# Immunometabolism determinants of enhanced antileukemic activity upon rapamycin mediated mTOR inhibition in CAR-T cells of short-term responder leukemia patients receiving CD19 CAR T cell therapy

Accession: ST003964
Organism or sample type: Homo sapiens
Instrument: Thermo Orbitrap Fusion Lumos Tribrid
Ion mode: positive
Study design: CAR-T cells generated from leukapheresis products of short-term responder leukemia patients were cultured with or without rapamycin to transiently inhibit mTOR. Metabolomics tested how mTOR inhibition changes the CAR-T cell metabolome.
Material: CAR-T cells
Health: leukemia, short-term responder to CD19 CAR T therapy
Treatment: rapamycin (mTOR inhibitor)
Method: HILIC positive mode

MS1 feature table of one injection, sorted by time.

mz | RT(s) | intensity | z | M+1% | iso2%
228.0198 | 416 | 9.3e5 | - | - | -
137.1073 | 416 | 4.7e5 | - | - | -
101.1074 | 416 | 4.7e5 | - | - | -
101.0710 | 416 | 1.5e5 | - | - | -
262.1915 | 416 | 1.4e5 | - | - | -
262.0857 | 417 | 2.9e5 | - | - | -
692.5214 | 417 | 2.1e5 | 1 | 46 | -
166.0724 | 417 | 1.3e5 | - | - | -
131.1179 | 417 | 1.3e5 | - | - | -
247.1667 | 417 | 1.0e6 | - | - | -
85.0760 | 417 | 1.3e5 | - | - | -
101.0597 | 417 | 1.3e5 | - | - | -
89.0597 | 417 | 1.2e5 | - | - | -
125.0233 | 417 | 1.1e5 | - | - | -
815.6968 | 418 | 2.9e5 | - | - | -
160.0798 | 418 | 2.5e5 | - | - | -
99.0917 | 418 | 1.5e5 | - | - | -
153.1386 | 418 | 1.4e5 | - | - | -
689.5590 | 418 | 1.3e5 | - | - | -
129.1022 | 419 | 8.5e5 | - | - | -
86.0600 | 419 | 1.3e6 | - | - | -
136.0950 | 419 | 9.3e5 | - | - | -
100.0393 | 419 | 1.5e5 | - | - | -
787.6676 | 419 | 1.3e5 | - | - | -
139.1230 | 420 | 7.3e5 | - | - | -
813.6834 | 420 | 6.9e5 | 1 | 44 | -
705.5849 | 420 | 5.4e5 | 1 | 36 | -
196.1445 | 420 | 3.1e5 | - | - | -
144.9889 | 420 | 2.4e5 | - | - | -
106.0651 | 420 | 1.5e5 | - | - | -
268.9985 | 420 | 1.3e5 | - | - | -
72.0807 | 420 | 1.3e5 | - | - | -
146.0448 | 420 | 1.3e5 | - | - | -
210.1126 | 420 | 1.3e5 | - | - | -
333.3347 | 420 | 1.1e5 | - | - | -
97.0284 | 420 | 1.1e5 | - | - | -
88.0757 | 420 | 6.0e5 | - | - | -
136.0618 | 421 | 4.0e5 | - | - | -
114.0662 | 421 | 2.5e5 | - | - | -
90.0913 | 421 | 1.9e5 | - | - | -
816.7019 | 421 | 1.2e5 | - | - | -
129.1022 | 421 | 1.0e6 | 1 | 8 | -
73.0760 | 421 | 5.5e5 | - | - | -
141.0658 | 421 | 2.8e5 | - | - | -
145.0972 | 421 | 2.4e5 | - | - | -
102.1234 | 421 | 2.1e5 | - | - | -
236.1759 | 421 | 1.2e5 | - | - | -
127.0866 | 422 | 5.2e5 | - | - | -
182.1652 | 422 | 3.6e5 | - | - | -
197.1649 | 422 | 1.6e5 | - | - | -
136.0950 | 423 | 1.2e6 | - | - | -
86.0964 | 423 | 7.2e5 | - | - | -
127.0978 | 423 | 1.4e5 | - | - | -
546.4879 | 423 | 1.3e5 | - | - | -
401.2071 | 423 | 1.2e5 | - | - | -
180.1496 | 423 | 1.2e5 | - | - | -
88.0756 | 423 | 8.8e5 | - | - | -
115.0866 | 423 | 5.7e5 | - | - | -
170.1288 | 423 | 3.8e5 | - | - | -
701.5588 | 423 | 2.0e5 | - | - | -
106.0651 | 423 | 2.0e5 | - | - | -
731.6056 | 423 | 1.4e5 | - | - | -
242.2844 | 423 | 1.4e5 | - | - | -
218.2115 | 423 | 1.1e5 | - | - | -
675.5431 | 424 | 2.9e5 | - | - | -
123.0916 | 424 | 1.6e5 | - | - | -
156.1131 | 424 | 6.3e5 | 1 | 11 | -
74.0983 | 424 | 2.2e5 | - | - | -
75.0552 | 425 | 1.7e5 | - | - | -
85.0284 | 426 | 1.8e5 | - | - | -
332.3313 | 428 | 4.2e5 | - | - | -
122.0812 | 429 | 2.3e5 | - | - | -
81.0447 | 429 | 8.0e5 | - | - | -
721.5063 | 429 | 6.1e5 | 1 | 56 | -
284.3313 | 429 | 1.2e5 | - | - | -
304.3001 | 430 | 1.3e5 | - | - | -
202.2165 | 430 | 9.0e5 | - | - | -
232.9983 | 431 | 4.1e5 | - | - | -
124.0869 | 431 | 1.4e6 | - | - | -
210.1601 | 431 | 2.5e5 | - | - | -
183.0616 | 431 | 1.3e5 | - | - | -
368.4249 | 432 | 2.1e5 | - | - | -
86.0964 | 433 | 1.0e6 | - | - | -
97.0760 | 433 | 3.9e5 | - | - | -
121.9661 | 433 | 5.7e5 | - | - | -
205.9935 | 434 | 1.1e5 | - | - | -
125.1073 | 435 | 1.5e6 | - | - | -
155.9742 | 435 | 1.2e5 | - | - | -
102.1219 | 435 | 1.2e5 | - | - | -
86.0600 | 436 | 5.1e5 | - | - | -
203.9955 | 436 | 2.2e5 | - | - | -
137.0985 | 436 | 1.2e5 | - | - | -
443.3053 | 437 | 1.3e5 | - | - | -
119.1260 | 438 | 6.8e5 | - | - | -
95.0604 | 438 | 4.0e5 | - | - | -
165.9653 | 438 | 4.0e5 | - | - | -
162.9689 | 438 | 3.2e5 | - | - | -
241.0967 | 438 | 1.6e5 | - | - | -
124.0869 | 440 | 9.5e5 | - | - | -
214.9876 | 440 | 4.7e5 | - | - | -
200.0046 | 440 | 3.2e5 | - | - | -
312.3626 | 440 | 1.2e5 | - | - | -
206.9919 | 441 | 3.8e5 | 1 | 21 | -
256.3000 | 441 | 4.5e5 | - | - | -
159.9700 | 441 | 2.8e5 | - | - | -
235.2382 | 441 | 1.8e5 | - | - | -
175.9853 | 442 | 1.7e5 | - | - | -
124.0869 | 443 | 9.7e5 | - | - | -
102.1329 | 443 | 1.9e5 | - | - | -
203.9711 | 443 | 1.4e5 | - | - | -
154.9774 | 443 | 1.2e5 | - | - | -
86.0964 | 443 | 1.5e6 | 1 | 8 | -
202.9942 | 443 | 2.9e5 | - | - | -
202.0135 | 444 | 1.2e5 | - | - | -
139.9879 | 444 | 8.5e5 | - | - | -
119.1260 | 444 | 6.7e5 | - | - | -
163.9684 | 444 | 6.6e5 | - | - | -
204.9949 | 444 | 5.7e5 | - | - | -
167.9641 | 444 | 2.9e5 | - | - | -
218.0233 | 444 | 2.6e5 | - | - | -
208.9907 | 444 | 2.4e5 | - | - | -
157.9746 | 445 | 6.7e5 | - | - | -
201.9757 | 445 | 4.1e5 | - | - | -
199.9989 | 445 | 1.7e5 | - | - | -
197.0008 | 445 | 1.2e5 | - | - | -
181.9790 | 446 | 1.2e5 | - | - | -
200.0230 | 447 | 3.5e5 | - | - | -
457.3044 | 447 | 1.5e5 | - | - | -
124.0869 | 449 | 8.0e5 | - | - | -
165.0509 | 449 | 6.0e5 | - | - | -
139.1230 | 449 | 4.9e5 | - | - | -
525.3742 | 449 | 1.9e5 | - | - | -
154.0050 | 449 | 1.4e5 | - | - | -
241.2038 | 449 | 5.4e5 | 2 | 34 | -
81.0447 | 450 | 8.1e5 | - | - | -
156.0066 | 450 | 3.3e5 | - | - | -
202.0002 | 450 | 2.5e5 | - | - | -
164.9671 | 450 | 1.6e5 | - | - | -
524.3708 | 451 | 4.8e5 | - | - | -
238.0487 | 451 | 3.7e5 | - | - | -
197.0332 | 451 | 2.1e5 | - | - | -
102.1316 | 451 | 1.4e5 | - | - | -
235.0499 | 451 | 1.3e6 | - | - | -
125.1073 | 451 | 1.0e6 | - | - | -
131.1624 | 451 | 2.3e5 | - | - | -
240.0469 | 451 | 1.7e5 | - | - | -
158.0020 | 451 | 1.6e5 | - | - | -
124.0869 | 452 | 7.7e5 | - | - | -
141.9834 | 452 | 3.3e5 | - | - | -
261.0779 | 452 | 2.7e5 | - | - | -
291.1077 | 452 | 2.4e5 | - | - | -
175.0287 | 452 | 2.4e5 | - | - | -
522.3552 | 452 | 1.6e5 | 1 | 31 | -
199.0390 | 452 | 1.3e5 | - | - | -
204.0197 | 453 | 1.4e5 | - | - | -
187.2250 | 453 | 2.8e5 | - | - | -
124.0869 | 454 | 7.8e5 | - | - | -
216.0278 | 454 | 5.7e5 | 1 | 8 | -
173.0332 | 454 | 5.4e5 | - | - | -
139.1229 | 454 | 4.9e5 | 1 | 12 | -
264.1014 | 454 | 4.1e5 | - | - | -
175.0012 | 454 | 2.8e5 | - | - | -
214.0597 | 454 | 2.5e5 | - | - | -
237.0905 | 454 | 1.7e5 | - | - | -
182.0317 | 454 | 1.4e5 | - | - | -
158.0125 | 454 | 3.8e5 | - | - | -
759.5639 | 454 | 3.0e5 | - | - | -
237.0475 | 454 | 2.0e5 | - | - | -
176.9966 | 454 | 1.2e5 | - | - | -
102.1313 | 456 | 1.7e5 | - | - | -
760.5692 | 456 | 1.1e5 | - | - | -
184.0030 | 457 | 4.1e5 | - | - | -
119.1260 | 457 | 5.7e5 | - | - | -
277.1911 | 459 | 4.0e5 | 1 | 20 | -
157.1699 | 459 | 3.3e5 | - | - | -
122.0964 | 460 | 6.0e5 | - | - | -
481.3997 | 460 | 2.8e5 | - | - | -
572.3344 | 460 | 1.7e5 | 1 | 41 | -
290.1171 | 461 | 8.7e5 | 1 | 12 | -
348.1699 | 461 | 3.5e5 | - | - | -
497.3430 | 461 | 1.2e5 | - | - | -
164.0069 | 463 | 6.4e5 | - | - | -
125.1073 | 464 | 9.2e5 | - | - | -
496.3397 | 464 | 3.7e5 | - | - | -
162.0087 | 466 | 1.3e6 | - | - | -
122.0964 | 466 | 4.9e5 | - | - | -
426.3578 | 468 | 1.5e5 | - | - | -
100.1121 | 469 | 3.3e5 | - | - | -
816.7024 | 469 | 5.1e5 | 1 | 38 | -
94.1356 | 469 | 3.4e5 | - | - | -
124.0869 | 470 | 6.2e5 | - | - | -
119.1260 | 470 | 5.2e5 | - | - | -
95.0604 | 470 | 3.8e5 | - | - | -
81.0447 | 470 | 7.6e5 | - | - | -
123.0803 | 470 | 1.3e5 | - | - | -
487.0142 | 471 | 1.5e5 | - | - | -
139.1230 | 472 | 4.5e5 | - | - | -
400.3423 | 473 | 2.0e5 | 1 | 37 | -
81.0447 | 473 | 7.3e5 | - | - | -
124.0869 | 475 | 5.6e5 | - | - | -
120.0807 | 475 | 3.4e5 | 1 | 13 | -
558.3183 | 475 | 1.3e5 | - | - | -
123.0804 | 476 | 1.5e5 | - | - | -
554.2874 | 476 | 3.1e5 | 1 | 24 | -
95.0603 | 477 | 3.7e5 | - | - | -
556.3029 | 477 | 2.1e5 | 1 | 36 | -
733.6210 | 477 | 1.7e5 | 1 | 41 | -
530.2876 | 478 | 7.6e5 | 1 | 35 | -
389.2684 | 478 | 1.6e5 | - | - | -
811.6680 | 478 | 7.5e5 | 1 | 57 | -
871.7365 | 478 | 1.7e5 | 1 | 53 | -
835.6653 | 478 | 1.6e5 | 1 | 46 | -
719.6054 | 478 | 1.2e5 | 1 | 47 | -
124.0869 | 479 | 5.4e5 | - | - | -
799.6683 | 479 | 3.7e5 | 1 | 54 | -
473.2645 | 479 | 2.0e5 | - | - | -
508.3030 | 479 | 1.3e5 | 1 | 45 | -
787.6676 | 479 | 6.1e5 | 1 | 53 | 17
785.6525 | 480 | 4.1e5 | 1 | 52 | -
94.1356 | 480 | 5.8e5 | - | - | -
677.5589 | 480 | 4.1e5 | 1 | 33 | -
520.5088 | 480 | 2.1e5 | 1 | 27 | -
862.6236 | 480 | 1.8e5 | 1 | 53 | -
759.6369 | 481 | 2.9e5 | 1 | 62 | -
101.1073 | 481 | 3.7e5 | - | - | -
504.0408 | 481 | 1.7e5 | - | - | -
731.6055 | 482 | 1.0e6 | 1 | 50 | -
134.1175 | 482 | 1.4e5 | - | - | -
124.0869 | 483 | 5.7e5 | - | - | -
729.5901 | 483 | 3.0e5 | 1 | 45 | -
717.5899 | 483 | 7.7e5 | 1 | 43 | -
94.1356 | 483 | 7.5e5 | 1 | 6 | -
286.0729 | 483 | 2.1e5 | - | - | -
184.0734 | 484 | 1.5e6 | 1 | 6 | -
78.1747 | 484 | 8.9e5 | - | - | -
761.6274 | 484 | 7.0e5 | 1 | 49 | -
725.5564 | 484 | 7.0e5 | 1 | 44 | -
78.1762 | 484 | 4.1e5 | - | - | -
371.2645 | 484 | 3.5e5 | 2 | 37 | -
78.2862 | 484 | 3.5e5 | - | - | -
98.9841 | 484 | 2.2e5 | - | - | -
78.2877 | 484 | 1.6e5 | - | - | -
124.9998 | 484 | 1.5e5 | - | - | -
196.1808 | 484 | 1.2e5 | - | - | -
436.3552 | 484 | 1.2e5 | - | - | -
240.2323 | 484 | 1.2e5 | - | - | -
701.5591 | 484 | 1.4e6 | 1 | 46 | -
508.3760 | 484 | 2.0e5 | 1 | 33 | -
689.5591 | 485 | 9.3e5 | 1 | 44 | 10
343.2955 | 485 | 2.0e5 | - | - | -
125.1073 | 486 | 7.4e5 | - | - | -
81.0447 | 486 | 7.6e5 | - | - | -
299.0104 | 486 | 3.3e5 | - | - | -
119.1260 | 487 | 5.8e5 | - | - | -
480.3448 | 487 | 1.7e5 | 1 | 29 | -
238.0976 | 488 | 1.4e5 | - | - | -
95.0604 | 490 | 3.5e5 | - | - | -
544.3392 | 490 | 2.0e5 | 1 | 37 | -
115.1230 | 491 | 2.8e5 | - | - | -
494.3602 | 491 | 1.5e5 | 1 | 31 | -
139.1230 | 492 | 3.4e5 | - | - | -
81.0447 | 492 | 7.5e5 | - | - | -
250.0857 | 492 | 1.3e5 | - | - | -
75.0998 | 493 | 3.0e5 | - | - | -
568.3393 | 495 | 1.3e5 | - | - | -
570.3550 | 495 | 1.2e5 | - | - | -
243.1123 | 496 | 4.2e5 | 1 | 8 | -
546.3533 | 496 | 2.6e5 | 1 | 31 | -
544.3392 | 496 | 2.6e5 | 1 | 23 | -
582.4239 | 496 | 1.4e5 | - | - | -
522.3552 | 497 | 1.1e6 | 1 | 33 | -
130.1590 | 497 | 5.8e5 | - | - | -
124.0869 | 497 | 4.5e5 | - | - | -
101.1073 | 497 | 4.0e5 | - | - | -
95.0603 | 497 | 3.8e5 | - | - | -
510.3550 | 498 | 2.0e5 | 1 | 31 | -
139.1230 | 499 | 3.1e5 | - | - | -
146.9804 | 499 | 1.4e6 | - | - | -
466.3290 | 499 | 1.4e5 | - | - | -
510.3915 | 499 | 1.3e5 | 1 | 35 | -
182.1652 | 500 | 3.4e5 | - | - | -
301.0085 | 500 | 3.2e5 | - | - | -
269.9662 | 500 | 2.4e5 | - | - | -
530.3232 | 500 | 1.3e5 | 1 | 46 | -
247.1667 | 500 | 4.0e5 | - | - | -
526.2924 | 501 | 2.9e5 | 1 | 34 | -
494.3240 | 501 | 2.0e5 | - | - | -
300.2780 | 501 | 1.9e5 | 2 | 34 | -
241.2038 | 502 | 6.2e5 | 2 | 34 | -
481.3999 | 502 | 4.3e5 | 1 | 49 | -
528.3080 | 502 | 2.2e5 | 1 | 40 | -
157.1335 | 502 | 1.3e5 | - | - | -
502.2928 | 502 | 8.3e5 | 1 | 29 | -
92.0369 | 502 | 2.8e5 | - | - | -
482.3602 | 503 | 2.1e5 | 1 | 32 | -
322.1544 | 503 | 2.0e5 | - | - | -
361.2737 | 503 | 2.0e5 | 1 | 25 | -
234.1966 | 503 | 1.6e5 | - | - | -
438.2978 | 503 | 1.2e5 | - | - | -
267.9680 | 503 | 2.5e5 | - | - | -
480.3081 | 504 | 1.4e5 | 1 | 33 | -
236.1759 | 504 | 1.4e5 | - | - | -
152.0473 | 504 | 1.7e5 | - | - | -
237.0905 | 505 | 1.4e5 | - | - | -
81.0447 | 506 | 6.8e5 | - | - | -
122.0964 | 506 | 3.0e5 | - | - | -
81.0447 | 509 | 6.4e5 | - | - | -
95.0603 | 509 | 3.5e5 | - | - | -
836.5426 | 509 | 3.3e5 | 1 | 61 | -
482.3241 | 509 | 2.5e5 | 1 | 30 | -
651.5346 | 509 | 2.0e5 | 1 | 35 | -
887.5636 | 509 | 5.9e5 | 1 | 47 | -
653.5501 | 509 | 3.0e5 | 1 | 43 | -
838.5575 | 509 | 2.6e5 | 1 | 63 | -
83.0603 | 510 | 1.4e6 | - | - | -
625.5192 | 510 | 4.9e5 | 1 | 47 | -
655.5655 | 510 | 3.2e5 | 1 | 53 | -
840.5721 | 510 | 2.1e5 | 1 | 42 | -
613.5192 | 510 | 1.2e5 | - | - | -
341.3051 | 510 | 2.0e5 | 1 | 30 | -
309.1229 | 510 | 1.3e5 | - | - | -
137.1073 | 510 | 1.2e5 | - | - | -
170.1288 | 511 | 4.4e5 | - | - | -
123.0803 | 511 | 1.2e5 | - | - | -
73.0760 | 511 | 3.5e5 | - | - | -
814.5580 | 511 | 3.1e5 | 1 | 47 | -
599.5037 | 511 | 2.5e5 | 1 | 50 | -
778.5587 | 511 | 2.4e5 | 1 | 42 | -
816.5726 | 511 | 1.6e5 | 1 | 40 | -
605.5504 | 512 | 9.9e5 | 1 | 39 | 10
86.0964 | 512 | 3.5e5 | - | - | -
327.1414 | 512 | 2.9e5 | - | - | -
106.0862 | 512 | 2.5e5 | - | - | -
101.0709 | 512 | 1.8e5 | - | - | -
118.0863 | 512 | 1.7e5 | - | - | -
812.5423 | 512 | 1.7e5 | - | - | -
601.5182 | 512 | 1.3e5 | - | - | -
137.0458 | 513 | 1.4e6 | 1 | 4 | -
81.0447 | 513 | 6.4e5 | - | - | -
130.1590 | 513 | 4.8e5 | - | - | -
603.5350 | 513 | 4.7e5 | 1 | 45 | -
269.0882 | 513 | 3.6e5 | - | - | -
265.1773 | 513 | 2.9e5 | - | - | -
788.5431 | 513 | 2.4e5 | 1 | 37 | -
267.2068 | 513 | 2.1e5 | 1 | 19 | -
392.2464 | 513 | 1.8e5 | - | - | -
134.1176 | 513 | 1.5e5 | - | - | -
87.0917 | 513 | 1.5e5 | - | - | -
125.1073 | 513 | 7.1e5 | - | - | -
251.0697 | 513 | 2.4e5 | - | - | -
377.1455 | 513 | 2.3e5 | - | - | -
291.0702 | 513 | 1.6e5 | - | - | -
124.0869 | 514 | 8.1e5 | 1 | 7 | -
129.1022 | 514 | 7.1e5 | 1 | 4 | -
156.9840 | 514 | 4.0e5 | - | - | -
117.1134 | 514 | 3.6e5 | - | - | -
111.0553 | 514 | 2.1e5 | - | - | -
577.5189 | 514 | 1.9e5 | 1 | 43 | -
153.0903 | 514 | 1.8e5 | - | - | -
85.0760 | 516 | 6.1e5 | - | - | -
92.0369 | 517 | 2.2e5 | - | - | -
86.0964 | 518 | 3.6e5 | - | - | -
95.0603 | 519 | 2.7e5 | - | - | -
123.9643 | 519 | 1.3e5 | - | - | -
121.9661 | 520 | 3.6e5 | - | - | -
120.9821 | 520 | 2.3e5 | - | - | -
123.9643 | 522 | 1.8e5 | - | - | -
125.1073 | 522 | 3.1e5 | - | - | -
418.5539 | 523 | 1.2e5 | - | - | -
707.0754 | 524 | 2.6e5 | 1 | 7 | -
92.0369 | 524 | 1.8e5 | - | - | -
550.0629 | 524 | 1.5e5 | - | - | -
364.5518 | 524 | 1.3e5 | - | - | -
709.0724 | 524 | 9.6e5 | 1 | 10 | -
121.9661 | 524 | 6.1e5 | - | - | -
719.0576 | 524 | 4.3e5 | 1 | 5 | 31
499.0568 | 524 | 1.8e5 | - | - | -
391.0535 | 524 | 1.7e5 | - | - | -
365.5502 | 524 | 1.5e5 | - | - | -
497.0597 | 524 | 1.4e5 | 1 | 17 | -
501.0538 | 524 | 1.2e5 | - | - | -
419.5523 | 524 | 1.2e5 | - | - | -
717.0605 | 525 | 1.1e6 | - | - | -
338.0504 | 525 | 7.6e5 | - | - | -
285.0472 | 525 | 7.3e5 | - | - | -
340.0472 | 525 | 6.0e5 | - | - | -
106.0862 | 525 | 4.4e5 | - | - | -
552.0601 | 525 | 3.6e5 | - | - | -
336.0533 | 525 | 3.2e5 | - | - | -
342.0442 | 525 | 2.3e5 | - | - | -
551.0616 | 525 | 2.2e5 | - | - | -
339.0486 | 525 | 2.2e5 | - | - | -
555.0555 | 525 | 2.0e5 | 1 | 50 | -
103.1311 | 525 | 1.7e5 | - | - | -
289.0413 | 525 | 1.6e5 | - | - | -
605.0633 | 525 | 1.4e5 | 1 | 58 | 79
445.0552 | 525 | 1.4e5 | - | - | -
660.0636 | 525 | 1.2e5 | - | - | -
179.0406 | 525 | 1.1e6 | - | - | -
177.0436 | 525 | 1.1e6 | - | - | -
